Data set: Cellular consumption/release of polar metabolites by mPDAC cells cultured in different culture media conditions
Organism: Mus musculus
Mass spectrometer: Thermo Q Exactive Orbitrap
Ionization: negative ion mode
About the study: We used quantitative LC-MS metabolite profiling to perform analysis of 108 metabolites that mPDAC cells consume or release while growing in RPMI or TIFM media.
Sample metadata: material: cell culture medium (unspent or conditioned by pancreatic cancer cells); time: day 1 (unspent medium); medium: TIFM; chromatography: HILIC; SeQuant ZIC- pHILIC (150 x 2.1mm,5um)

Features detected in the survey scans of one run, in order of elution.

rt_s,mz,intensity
658,423.940,2.0e4
658,94.968,1.9e4
658,227.131,1.9e4
660,286.914,5.8e4
660,233.926,5.7e4
660,236.955,5.3e4
660,272.885,4.0e4
660,237.952,4.0e4
660,140.920,3.6e4
660,137.992,3.6e4
660,411.092,3.3e4
660,80.917,2.6e4
660,78.919,2.5e4
661,194.907,2.5e5
661,94.985,1.2e5
661,252.886,8.6e4
661,214.037,7.5e4
661,277.966,4.2e4
661,122.969,4.0e4
661,166.959,3.4e4
661,111.021,3.1e4
661,142.918,2.7e4
661,261.001,2.5e4
661,233.976,2.0e4
662,132.924,5.2e4
662,263.146,4.5e4
662,209.936,3.8e4
662,145.001,2.7e4
662,177.042,2.1e4
662,100.005,1.9e4
663,323.999,1.4e5
663,396.960,1.1e5
663,145.009,8.7e4
663,173.011,4.2e4
663,159.503,4.1e4
663,150.026,4.0e4
663,145.006,3.8e4
663,246.029,3.7e4
663,201.988,3.4e4
663,238.130,2.9e4
663,269.121,2.3e4
663,324.998,2.2e4
663,248.204,1.9e4
664,152.037,7.1e4
664,286.164,6.3e4
664,115.004,5.8e4
664,120.013,5.7e4
664,116.036,3.0e4
664,144.031,2.8e4
664,332.988,2.7e4
664,392.016,2.4e4
664,77.970,2.3e4
664,246.036,2.0e4
665,149.029,1.8e5
665,161.995,8.8e4
665,295.969,6.9e4
665,223.996,5.7e4
665,249.028,5.2e4
665,236.025,4.8e4
665,172.027,4.4e4
665,344.979,4.2e4
665,195.907,4.0e4
665,401.976,3.9e4
665,313.980,3.8e4
665,391.957,3.1e4
665,304.119,2.9e4
665,180.006,2.3e4
665,159.068,2.1e4
667,281.033,1.7e5
667,191.021,1.5e5
667,217.991,9.3e4
667,270.970,8.6e4
667,140.006,6.8e4
667,245.032,6.7e4
667,303.015,5.6e4
667,138.981,5.4e4
667,410.966,4.0e4
667,94.994,3.8e4
667,228.030,3.6e4
667,135.032,3.6e4
667,253.059,2.4e4
667,865.180,2.3e4
667,197.042,2.3e4
667,124.020,2.2e4
668,375.037,1.9e5
668,480.958,1.0e5
668,380.053,7.8e4
668,334.102,7.8e4
668,236.046,7.2e4
668,462.947,6.1e4
668,259.973,5.5e4
668,370.034,5.4e4
668,347.043,5.0e4
668,352.112,3.9e4
668,209.069,3.8e4
668,366.066,3.4e4
668,237.092,2.4e4
668,362.053,2.4e4
668,160.951,2.2e4
668,92.317,1.9e4
669,252.926,2.3e5
669,386.959,2.2e5
669,242.993,1.6e5
669,234.916,7.0e4
669,270.937,4.6e4
669,248.010,4.1e4
669,284.950,3.6e4
669,336.996,2.8e4
669,328.940,2.7e4
669,379.011,2.6e4
669,87.046,2.6e4
669,297.958,2.5e4
669,335.003,2.4e4
669,149.996,2.0e4
670,272.926,8.2e4
670,96.966,8.0e4
670,574.966,3.9e4
670,141.010,3.7e4
670,334.022,2.9e4
671,194.939,9.5e4
671,357.951,5.1e4
671,672.944,3.6e4
671,255.915,2.6e4
673,335.968,9.2e4
673,232.030,3.3e4
673,770.925,3.3e4
673,455.928,3.3e4
673,432.079,2.9e4
673,91.031,2.7e4
673,553.906,2.3e4
673,279.024,2.2e4
673,219.980,2.1e4
673,292.202,2.0e4
674,531.923,1.1e5
674,433.946,8.9e4
674,651.885,5.0e4
674,135.946,4.4e4
674,522.946,3.6e4
674,194.999,2.8e4
674,555.870,2.2e4
674,653.848,2.1e4
674,88.989,2.0e4
675,103.005,1.4e5
675,629.903,1.1e5
675,180.953,9.6e4
675,140.978,8.7e4
675,201.978,7.5e4
675,132.947,5.5e4
675,178.942,3.3e4
675,139.981,2.5e4
675,294.875,2.2e4
676,118.952,2.1e5
676,216.930,1.6e5
676,432.860,1.3e5
676,586.859,1.1e5
676,727.881,5.5e4
676,158.927,4.9e4
676,392.908,4.5e4
676,197.897,3.6e4
676,80.966,3.3e4
676,749.864,3.2e4
676,103.016,2.7e4
676,420.024,2.6e4
676,73.233,2.0e4
677,610.806,2.5e5
677,294.930,1.5e5
677,322.047,1.3e5
677,414.849,1.1e5
677,136.963,9.2e4
679,510.863,1.5e5
679,96.961,1.0e5
679,74.025,4.6e4
679,96.956,4.0e4
679,684.840,3.3e4
680,175.948,4.0e4
680,730.765,3.8e4
680,458.856,3.8e4
680,176.944,2.6e4
681,328.971,1.8e5
681,266.970,6.9e4
681,706.820,5.7e4
681,326.063,5.6e4
681,136.951,4.4e4
681,278.923,4.2e4
681,496.867,3.4e4
681,96.133,2.4e4
682,412.886,2.3e5
682,96.974,1.6e5
682,608.841,1.3e5
682,168.992,1.2e5
682,454.980,1.1e5
682,632.788,8.0e4
682,74.024,7.1e4
682,159.497,6.3e4
682,352.916,6.0e4
682,159.558,5.3e4
682,105.937,4.5e4
682,256.742,3.8e4
682,371.023,3.3e4
683,137.044,6.9e4
683,200.945,6.5e4
683,137.012,5.6e4
683,532.845,4.6e4
683,586.760,4.3e4
683,117.436,3.6e4
683,168.752,3.6e4
683,121.235,2.8e4
683,102.875,2.6e4
683,74.213,2.2e4
685,159.500,1.1e5
685,72.994,1.0e5
685,865.168,6.8e4
685,423.935,5.9e4
685,350.359,4.4e4
685,301.904,3.8e4
685,74.220,3.8e4
685,384.525,3.8e4
685,469.740,3.8e4
685,245.160,3.5e4
685,105.986,3.5e4
685,115.603,3.4e4
685,630.824,3.4e4
685,221.007,3.3e4
685,88.799,3.1e4
685,90.031,3.0e4
685,97.521,3.0e4
685,93.007,2.8e4
686,308.994,9.0e4
686,278.040,7.1e4
686,334.995,5.2e4
686,294.404,5.1e4
686,365.016,4.7e4
686,523.382,4.5e4
686,192.244,4.3e4
686,173.091,4.2e4
686,469.731,4.1e4
686,271.350,4.1e4
686,128.692,4.1e4
686,79.106,3.8e4
686,264.921,3.7e4
686,237.872,3.5e4
686,81.553,3.4e4
686,211.733,3.4e4
686,360.118,3.4e4
686,85.189,3.3e4
686,188.418,3.3e4
686,411.498,3.3e4
686,107.594,3.3e4
686,205.875,3.2e4
686,98.802,2.8e4
686,86.022,2.6e4
686,115.960,2.5e4
686,85.201,2.3e4
687,267.038,2.1e5
687,238.979,1.2e5
687,159.012,5.1e4
687,250.851,4.8e4
687,162.539,4.5e4
687,237.983,4.4e4
687,119.313,4.4e4
687,271.321,4.1e4
687,165.602,3.9e4
687,98.784,3.8e4
687,85.173,3.7e4
687,85.195,3.5e4
687,85.250,3.4e4
687,184.705,3.4e4
687,109.794,3.0e4
687,89.206,2.8e4
687,232.615,2.7e4
687,90.446,2.6e4
687,81.197,2.4e4
687,73.602,2.4e4
687,71.795,2.3e4
687,87.592,2.3e4
688,271.051,6.6e4
688,159.441,5.8e4
688,464.135,4.5e4
688,350.364,4.2e4
688,216.296,4.2e4
688,313.008,4.0e4
688,188.439,3.8e4
688,254.938,3.7e4
688,74.210,3.6e4
688,119.947,3.3e4
688,506.351,3.1e4
688,80.141,2.8e4
688,104.413,2.8e4
688,340.988,2.8e4
688,72.391,2.7e4
688,74.844,2.7e4
688,303.015,2.6e4
688,98.800,2.5e4
688,85.168,2.5e4
688,75.477,2.3e4
689,637.983,8.9e4
689,523.371,5.3e4
689,133.048,4.3e4
689,393.047,3.9e4
689,197.527,3.6e4
689,94.773,3.3e4
689,94.994,3.1e4
689,294.399,3.1e4
689,312.354,3.0e4
689,77.757,2.2e4
691,308.971,2.0e5
691,132.995,1.7e5
691,320.070,1.1e5
691,320.970,6.3e4
691,434.867,4.9e4
691,91.031,3.7e4
691,312.985,3.2e4
691,104.004,3.0e4
691,98.775,2.9e4
691,378.890,2.8e4
691,111.021,2.6e4
692,315.960,7.6e4
692,296.059,6.8e4
692,325.079,6.1e4
692,150.032,6.1e4
692,232.030,4.5e4
692,340.996,4.2e4
692,394.037,4.1e4
692,363.036,3.3e4
692,222.064,2.9e4
692,294.908,2.9e4
693,334.882,2.4e5
693,352.893,1.8e5
693,272.949,1.7e5
693,314.908,1.6e5
693,394.849,1.0e5
693,285.021,7.2e4
693,387.013,6.0e4
693,412.860,5.8e4
693,299.018,5.6e4
693,115.041,4.0e4
693,396.995,4.0e4
693,296.872,3.9e4
693,454.842,3.6e4
693,105.003,2.6e4
693,96.980,2.2e4
694,289.035,1.7e5
694,255.915,6.9e4
694,183.056,4.7e4
694,423.949,4.7e4
694,362.999,4.7e4
694,416.969,4.5e4
694,386.948,2.5e4
695,394.935,8.7e4
695,470.924,3.2e4
695,334.976,3.2e4
695,91.023,2.6e4
695,188.426,1.9e4
697,283.032,7.3e4
697,336.890,6.9e4
697,263.041,2.5e4
697,124.003,2.4e4
697,282.035,2.4e4
697,198.993,2.1e4
698,272.926,2.0e5
698,236.904,1.0e5
698,361.010,7.3e4
698,470.838,3.3e4
698,256.919,3.1e4
698,360.014,2.4e4
698,430.871,2.3e4
698,350.928,2.1e4
699,332.893,1.8e5
699,355.013,9.5e4
699,256.912,4.2e4
699,132.869,2.3e4
699,123.990,2.3e4
699,335.104,2.0e4
699,107.935,2.0e4
700,392.946,1.2e5
700,410.871,1.1e5
700,392.860,8.0e4
700,412.028,4.8e4
700,386.959,2.6e4
701,350.904,1.5e5
701,306.982,1.1e5
701,580.104,8.4e4
701,176.945,5.0e4
701,260.894,3.2e4
701,358.890,3.0e4
701,236.912,2.9e4
701,434.817,2.1e4
701,197.897,2.1e4
701,402.998,1.9e4
701,388.974,1.9e4
703,565.053,1.0e5
703,374.850,7.2e4
703,486.860,4.5e4
703,157.125,2.1e4
703,316.889,2.1e4
703,396.959,2.0e4
704,313.971,1.3e5
704,274.874,6.7e4
704,235.915,4.4e4
704,482.106,4.2e4
